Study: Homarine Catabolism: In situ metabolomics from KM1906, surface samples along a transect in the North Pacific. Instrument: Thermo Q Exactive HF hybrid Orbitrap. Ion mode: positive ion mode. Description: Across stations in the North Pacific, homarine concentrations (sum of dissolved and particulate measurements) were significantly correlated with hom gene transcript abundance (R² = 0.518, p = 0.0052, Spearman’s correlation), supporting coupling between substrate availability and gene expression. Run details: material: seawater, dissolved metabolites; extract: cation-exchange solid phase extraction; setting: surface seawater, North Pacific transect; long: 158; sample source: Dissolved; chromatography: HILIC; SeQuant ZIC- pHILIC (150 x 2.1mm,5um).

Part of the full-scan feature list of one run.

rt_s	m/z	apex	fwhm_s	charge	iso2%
312	183.149	1.6e4	15	-	-
312	140.011	1.5e4	22	-	-
313	187.050	4.3e4	41	-	-
313	84.058	3.4e4	26	-	-
313	208.935	1.7e4	19	-	-
314	135.097	7.0e4	6	-	-
314	104.037	1.9e4	12	-	-
315	134.090	4.0e4	7	-	-
315	343.154	2.3e4	14	-	-
315	225.135	2.3e4	23	-	-
315	134.118	1.8e4	14	-	-
315	230.085	1.7e4	20	-	-
315	67.030	1.5e4	9	-	-
315	180.040	2.6e4	29	-	-
315	120.056	2.6e4	14	-	-
315	297.042	2.2e4	6	-	-
315	142.004	2.0e4	23	-	-
315	450.185	1.9e4	10	-	-
315	129.103	1.7e4	20	-	-
315	95.019	1.6e4	9	-	-
315	267.076	1.5e4	9	-	-
316	193.134	2.7e4	43	-	-
316	208.155	1.5e4	10	-	-
317	60.058	2.7e4	39	-	-
317	358.234	2.0e4	15	-	-
317	105.034	1.8e4	56	-	-
317	118.089	1.7e4	6	-	-
318	234.185	4.5e4	93	-	-
318	199.169	3.8e4	85	-	-
318	385.976	2.4e4	22	-	-
318	125.082	2.1e4	15	-	-
318	123.941	1.8e4	9	-	-
318	371.327	1.8e4	12	-	-
318	111.081	1.7e4	47	-	-
318	399.891	1.7e4	5	-	-
319	312.230	4.5e4	7	-	-
319	84.081	2.2e4	7	-	-
319	227.201	2.0e4	69	-	-
319	251.985	1.7e4	32	-	-
320	213.094	1.9e4	30	-	-
